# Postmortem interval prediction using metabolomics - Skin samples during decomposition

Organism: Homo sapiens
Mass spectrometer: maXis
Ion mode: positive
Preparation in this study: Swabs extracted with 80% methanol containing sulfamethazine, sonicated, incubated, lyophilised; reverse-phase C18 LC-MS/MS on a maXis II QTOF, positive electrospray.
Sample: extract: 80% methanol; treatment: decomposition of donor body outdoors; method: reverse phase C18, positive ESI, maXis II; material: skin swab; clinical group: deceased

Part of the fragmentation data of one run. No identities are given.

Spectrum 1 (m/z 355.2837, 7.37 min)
| 90.047 | 11 |,
| 97.051 | 9 |,
| 121.053 | 9 |,
| 233.190 | 9 |,
| 253.161 | 7 |,
| 299.240 | 10 |,
| 313.245 | 8 |,
| 313.302 | 8 |,
| 331.179 | 10 |,
| 331.300 | 24 |,
| 334.292 | 11 |,
| 339.288 | 7 |,
| 343.192 | 8 |,
| 347.180 | 7 |,
| 349.280 | 12 |,
| 353.230 | 7 |,
| 353.263 | 8 |,
| 355.280 | 100 |

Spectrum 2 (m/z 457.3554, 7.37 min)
| 105.076 | 9 |,
| 111.083 | 6 |,
| 119.084 | 6 |,
| 125.094 | 9 |,
| 137.087 | 6 |,
| 189.169 | 9 |,
| 221.181 | 7 |,
| 231.186 | 6 |,
| 243.185 | 7 |,
| 247.192 | 6 |,
| 277.217 | 6 |,
| 397.921 | 6 |,
| 412.359 | 7 |,
| 423.363 | 6 |,
| 441.365 | 11 |,
| 442.372 | 8 |,
| 455.359 | 21 |,
| 457.350 | 100 |

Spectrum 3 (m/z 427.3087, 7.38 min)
| 95.084 | 11 |,
| 107.085 | 10 |,
| 173.090 | 16 |,
| 184.078 | 16 |,
| 189.088 | 11 |,
| 200.134 | 10 |,
| 202.165 | 12 |,
| 230.129 | 15 |,
| 237.151 | 10 |,
| 263.175 | 13 |,
| 315.234 | 11 |,
| 343.304 | 10 |,
| 394.364 | 13 |,
| 407.341 | 11 |,
| 411.308 | 16 |,
| 425.296 | 39 |,
| 425.375 | 13 |,
| 427.304 | 100 |

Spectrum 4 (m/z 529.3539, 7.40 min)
| 133.080 | 7 |,
| 151.112 | 8 |,
| 199.134 | 9 |,
| 215.098 | 9 |,
| 313.217 | 7 |,
| 327.205 | 9 |,
| 357.269 | 7 |,
| 397.271 | 51 |,
| 398.201 | 7 |,
| 398.285 | 12 |,
| 431.291 | 8 |,
| 439.288 | 7 |,
| 455.315 | 17 |,
| 456.148 | 8 |,
| 511.256 | 8 |,
| 527.366 | 7 |,
| 527.411 | 12 |,
| 529.351 | 100 |

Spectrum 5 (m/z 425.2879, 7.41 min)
| 121.096 | 4 |,
| 149.115 | 2 |,
| 173.102 | 2 |,
| 189.116 | 3 |,
| 189.165 | 2 |,
| 238.079 | 2 |,
| 247.204 | 2 |,
| 260.110 | 2 |,
| 261.100 | 2 |,
| 263.227 | 2 |,
| 325.204 | 2 |,
| 357.317 | 2 |,
| 405.308 | 2 |,
| 421.941 | 2 |,
| 423.264 | 2 |,
| 423.329 | 2 |,
| 423.362 | 3 |,
| 425.288 | 100 |

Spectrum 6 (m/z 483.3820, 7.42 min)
| 100.045 | 17 |,
| 174.131 | 15 |,
| 189.159 | 22 |,
| 193.124 | 14 |,
| 197.128 | 18 |,
| 259.115 | 14 |,
| 284.179 | 19 |,
| 293.211 | 20 |,
| 321.254 | 15 |,
| 326.350 | 18 |,
| 419.330 | 16 |,
| 427.126 | 14 |,
| 444.177 | 18 |,
| 466.379 | 19 |,
| 481.258 | 25 |,
| 481.337 | 59 |,
| 481.369 | 100 |,
| 481.421 | 17 |

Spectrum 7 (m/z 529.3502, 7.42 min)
| 85.093 | 41 |,
| 129.843 | 43 |,
| 153.049 | 37 |,
| 199.100 | 40 |,
| 223.127 | 36 |,
| 239.135 | 47 |,
| 313.206 | 100 |,
| 359.195 | 37 |,
| 363.224 | 40 |,
| 397.218 | 49 |,
| 397.274 | 55 |,
| 439.303 | 36 |,
| 450.319 | 43 |,
| 460.298 | 39 |,
| 469.335 | 39 |,
| 509.388 | 38 |,
| 527.321 | 50 |,
| 527.372 | 53 |

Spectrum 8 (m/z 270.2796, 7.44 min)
| 102.095 | 7 |,
| 107.083 | 9 |,
| 111.081 | 3 |,
| 143.110 | 6 |,
| 167.143 | 9 |,
| 182.155 | 9 |,
| 185.155 | 7 |,
| 227.209 | 6 |,
| 229.123 | 3 |,
| 230.113 | 3 |,
| 234.234 | 14 |,
| 251.242 | 7 |,
| 270.278 | 100 |

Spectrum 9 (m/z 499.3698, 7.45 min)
| 85.102 | 12 |,
| 108.021 | 8 |,
| 139.120 | 8 |,
| 157.104 | 9 |,
| 259.017 | 9 |,
| 332.278 | 8 |,
| 381.268 | 20 |,
| 396.292 | 8 |,
| 399.286 | 14 |,
| 441.107 | 8 |,
| 441.326 | 8 |,
| 481.367 | 16 |,
| 482.366 | 8 |,
| 482.523 | 9 |,
| 497.267 | 52 |,
| 497.339 | 50 |,
| 497.368 | 48 |,
| 499.375 | 100 |

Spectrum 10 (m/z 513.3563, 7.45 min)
| 136.064 | 18 |,
| 145.099 | 22 |,
| 163.111 | 26 |,
| 171.124 | 21 |,
| 173.134 | 19 |,
| 179.147 | 18 |,
| 201.125 | 24 |,
| 209.117 | 16 |,
| 231.050 | 19 |,
| 287.192 | 17 |,
| 313.199 | 29 |,
| 343.231 | 23 |,
| 355.230 | 21 |,
| 438.306 | 21 |,
| 511.263 | 20 |,
| 511.318 | 29 |,
| 511.368 | 40 |,
| 513.360 | 100 |

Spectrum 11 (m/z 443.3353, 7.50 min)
| 109.098 | 18 |,
| 175.150 | 19 |,
| 189.164 | 12 |,
| 191.110 | 11 |,
| 205.198 | 12 |,
| 215.181 | 11 |,
| 285.211 | 9 |,
| 295.241 | 11 |,
| 299.259 | 13 |,
| 409.333 | 13 |,
| 423.341 | 9 |,
| 425.377 | 13 |,
| 426.374 | 11 |,
| 441.293 | 13 |,
| 441.331 | 24 |,
| 441.354 | 21 |,
| 441.377 | 21 |,
| 443.340 | 100 |

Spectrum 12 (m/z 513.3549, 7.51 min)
| 111.084 | 9 |,
| 135.042 | 9 |,
| 161.107 | 9 |,
| 217.116 | 14 |,
| 217.135 | 14 |,
| 231.062 | 14 |,
| 258.150 | 9 |,
| 259.164 | 8 |,
| 271.257 | 10 |,
| 353.246 | 13 |,
| 371.213 | 17 |,
| 371.254 | 17 |,
| 387.229 | 8 |,
| 395.283 | 9 |,
| 427.367 | 9 |,
| 429.299 | 12 |,
| 511.352 | 20 |,
| 513.352 | 100 |

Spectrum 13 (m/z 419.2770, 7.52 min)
| 87.047 | 18 |,
| 108.031 | 21 |,
| 108.052 | 15 |,
| 111.084 | 16 |,
| 123.035 | 16 |,
| 173.133 | 16 |,
| 233.150 | 68 |,
| 235.135 | 37 |,
| 239.161 | 16 |,
| 240.204 | 15 |,
| 250.155 | 20 |,
| 251.154 | 100 |,
| 282.115 | 20 |,
| 282.142 | 18 |,
| 361.225 | 17 |,
| 361.245 | 21 |,
| 417.342 | 34 |,
| 419.280 | 56 |

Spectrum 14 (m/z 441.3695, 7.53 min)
| 109.097 | 37 |,
| 127.115 | 30 |,
| 161.137 | 29 |,
| 175.099 | 25 |,
| 187.152 | 38 |,
| 189.166 | 28 |,
| 191.162 | 27 |,
| 193.164 | 30 |,
| 203.176 | 24 |,
| 217.189 | 21 |,
| 267.189 | 22 |,
| 327.268 | 21 |,
| 405.341 | 24 |,
| 423.363 | 71 |,
| 425.337 | 24 |,
| 425.383 | 23 |,
| 439.330 | 38 |,
| 441.366 | 100 |

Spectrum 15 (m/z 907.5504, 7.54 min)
| 133.084 | 3 |,
| 135.115 | 2 |,
| 141.165 | 3 |,
| 287.140 | 2 |,
| 397.224 | 3 |,
| 445.223 | 3 |,
| 445.251 | 4 |,
| 445.318 | 3 |,
| 489.345 | 6 |,
| 501.413 | 2 |,
| 589.302 | 3 |,
| 590.267 | 3 |,
| 591.311 | 5 |,
| 597.432 | 2 |,
| 784.790 | 2 |,
| 905.605 | 4 |,
| 905.651 | 3 |,
| 907.544 | 100 |

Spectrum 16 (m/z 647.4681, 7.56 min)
| 195.102 | 3 |,
| 196.095 | 2 |,
| 207.091 | 2 |,
| 221.126 | 2 |,
| 231.061 | 3 |,
| 250.107 | 3 |,
| 261.224 | 2 |,
| 281.127 | 2 |,
| 281.155 | 2 |,
| 321.237 | 4 |,
| 337.106 | 30 |,
| 338.122 | 3 |,
| 486.326 | 2 |,
| 644.364 | 3 |,
| 644.475 | 3 |,
| 645.381 | 3 |,
| 645.452 | 2 |,
| 647.465 | 100 |

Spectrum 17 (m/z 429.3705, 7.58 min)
| 91.054 | 14 |,
| 105.033 | 9 |,
| 157.086 | 17 |,
| 162.120 | 13 |,
| 175.110 | 20 |,
| 177.122 | 11 |,
| 193.085 | 9 |,
| 271.171 | 9 |,
| 295.254 | 13 |,
| 315.296 | 10 |,
| 393.354 | 28 |,
| 394.361 | 27 |,
| 411.327 | 20 |,
| 411.370 | 21 |,
| 412.365 | 37 |,
| 413.361 | 15 |,
| 427.332 | 35 |,
| 429.366 | 100 |

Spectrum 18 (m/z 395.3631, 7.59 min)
| 81.054 | 22 |,
| 159.120 | 30 |,
| 163.155 | 30 |,
| 225.160 | 20 |,
| 227.169 | 20 |,
| 231.145 | 20 |,
| 233.231 | 44 |,
| 254.214 | 22 |,
| 265.092 | 25 |,
| 275.266 | 23 |,
| 289.255 | 19 |,
| 326.135 | 22 |,
| 338.084 | 23 |,
| 351.178 | 20 |,
| 377.326 | 34 |,
| 380.315 | 56 |,
| 393.366 | 21 |,
| 395.366 | 100 |

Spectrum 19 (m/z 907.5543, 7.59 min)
| 89.063 | 3 |,
| 153.051 | 3 |,
| 207.217 | 3 |,
| 367.136 | 3 |,
| 383.197 | 3 |,
| 401.297 | 4 |,
| 443.320 | 3 |,
| 443.360 | 3 |,
| 445.326 | 5 |,
| 465.340 | 3 |,
| 477.387 | 3 |,
| 481.357 | 6 |,
| 482.340 | 3 |,
| 489.329 | 5 |,
| 503.240 | 4 |,
| 513.355 | 4 |,
| 905.585 | 3 |,
| 907.544 | 100 |

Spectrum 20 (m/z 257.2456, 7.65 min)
| 83.083 | 4 |,
| 85.103 | 9 |,
| 93.067 | 3 |,
| 95.086 | 3 |,
| 97.097 | 5 |,
| 99.122 | 5 |,
| 101.042 | 4 |,
| 101.061 | 4 |,
| 103.069 | 8 |,
| 125.136 | 3 |,
| 131.103 | 6 |,
| 135.109 | 3 |,
| 178.066 | 5 |,
| 191.154 | 3 |,
| 191.162 | 4 |,
| 219.207 | 3 |,
| 228.103 | 4 |,
| 257.244 | 100 |

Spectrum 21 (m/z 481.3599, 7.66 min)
| 173.139 | 6 |,
| 187.148 | 7 |,
| 189.143 | 8 |,
| 190.173 | 8 |,
| 259.135 | 9 |,
| 267.168 | 6 |,
| 268.149 | 5 |,
| 271.202 | 7 |,
| 275.218 | 6 |,
| 283.132 | 6 |,
| 362.240 | 6 |,
| 433.335 | 6 |,
| 444.329 | 8 |,
| 465.326 | 6 |,
| 465.375 | 8 |,
| 478.337 | 6 |,
| 479.346 | 12 |,
| 481.358 | 100 |

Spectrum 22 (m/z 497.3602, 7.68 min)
| 109.101 | 6 |,
| 175.080 | 5 |,
| 179.110 | 5 |,
| 184.099 | 5 |,
| 189.088 | 7 |,
| 191.137 | 5 |,
| 295.214 | 5 |,
| 313.175 | 5 |,
| 315.241 | 7 |,
| 327.219 | 8 |,
| 383.192 | 6 |,
| 397.287 | 5 |,
| 413.276 | 5 |,
| 465.328 | 7 |,
| 479.343 | 11 |,
| 481.331 | 8 |,
| 495.364 | 11 |,
| 497.363 | 100 |

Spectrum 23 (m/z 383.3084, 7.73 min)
| 93.065 | 10 |,
| 107.089 | 11 |,
| 149.131 | 10 |,
| 170.143 | 13 |,
| 175.139 | 11 |,
| 187.006 | 11 |,
| 216.180 | 10 |,
| 235.115 | 10 |,
| 243.213 | 10 |,
| 307.224 | 10 |,
| 325.286 | 13 |,
| 326.293 | 13 |,
| 338.326 | 18 |,
| 339.342 | 15 |,
| 365.319 | 14 |,
| 381.144 | 22 |,
| 381.348 | 13 |,
| 383.309 | 100 |

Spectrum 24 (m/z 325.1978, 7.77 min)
| 97.064 | 5 |,
| 97.106 | 4 |,
| 127.152 | 5 |,
| 167.147 | 4 |,
| 192.079 | 1 |,
| 195.171 | 3 |,
| 241.205 | 3 |,
| 247.208 | 5 |,
| 265.256 | 9 |,
| 266.246 | 3 |,
| 284.286 | 14 |,
| 285.272 | 4 |,
| 325.199 | 100 |

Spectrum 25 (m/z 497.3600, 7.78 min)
| 81.066 | 13 |,
| 89.065 | 19 |,
| 156.108 | 9 |,
| 204.170 | 9 |,
| 240.131 | 9 |,
| 251.115 | 9 |,
| 272.192 | 11 |,
| 279.152 | 11 |,
| 363.254 | 9 |,
| 439.343 | 10 |,
| 442.382 | 12 |,
| 467.344 | 10 |,
| 477.368 | 10 |,
| 479.355 | 11 |,
| 481.362 | 10 |,
| 495.344 | 31 |,
| 495.390 | 13 |,
| 497.365 | 100 |

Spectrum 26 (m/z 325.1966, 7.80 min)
| 93.067 | 5 |,
| 119.088 | 4 |,
| 125.087 | 6 |,
| 153.146 | 6 |,
| 160.935 | 3 |,
| 167.147 | 5 |,
| 195.175 | 2 |,
| 200.174 | 6 |,
| 211.132 | 3 |,
| 241.216 | 3 |,
| 247.244 | 17 |,
| 265.255 | 9 |,
| 283.253 | 7 |,
| 284.233 | 4 |,
| 284.331 | 2 |,
| 286.078 | 2 |,
| 306.208 | 3 |,
| 325.197 | 100 |

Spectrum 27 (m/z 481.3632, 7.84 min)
| 93.075 | 2 |,
| 111.115 | 4 |,
| 176.108 | 2 |,
| 191.172 | 2 |,
| 201.101 | 2 |,
| 205.161 | 2 |,
| 268.158 | 2 |,
| 271.276 | 2 |,
| 299.245 | 2 |,
| 337.121 | 2 |,
| 441.337 | 2 |,
| 443.387 | 3 |,
| 461.372 | 2 |,
| 478.458 | 2 |,
| 479.264 | 2 |,
| 479.292 | 3 |,
| 479.356 | 9 |,
| 481.361 | 100 |

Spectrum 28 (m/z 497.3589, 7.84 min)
| 176.119 | 5 |,
| 213.151 | 5 |,
| 229.095 | 4 |,
| 261.119 | 4 |,
| 263.148 | 4 |,
| 277.219 | 7 |,
| 295.188 | 5 |,
| 296.228 | 5 |,
| 355.267 | 5 |,
| 381.269 | 12 |,
| 382.323 | 6 |,
| 413.307 | 5 |,
| 437.294 | 4 |,
| 481.227 | 5 |,
| 495.295 | 7 |,
| 495.340 | 12 |,
| 495.358 | 11 |,
| 497.358 | 100 |

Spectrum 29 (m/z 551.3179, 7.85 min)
| 89.061 | 4 |,
| 111.125 | 4 |,
| 150.115 | 3 |,
| 171.074 | 3 |,
| 192.139 | 3 |,
| 251.105 | 3 |,
| 283.171 | 3 |,
| 325.233 | 3 |,
| 361.235 | 3 |,
| 365.177 | 4 |,
| 421.190 | 8 |,
| 449.255 | 6 |,
| 451.203 | 3 |,
| 451.255 | 6 |,
| 477.245 | 10 |,
| 478.243 | 4 |,
| 495.249 | 5 |,
| 551.318 | 100 |

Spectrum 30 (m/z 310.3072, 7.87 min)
| 108.093 | 73 |,
| 109.107 | 58 |,
| 114.063 | 94 |,
| 121.102 | 86 |,
| 149.059 | 100 |,
| 149.136 | 80 |,
| 155.142 | 49 |,
| 170.160 | 58 |,
| 213.205 | 71 |,
| 223.065 | 55 |,
| 229.200 | 50 |,
| 269.089 | 68 |,
| 276.272 | 58 |,
| 293.239 | 45 |
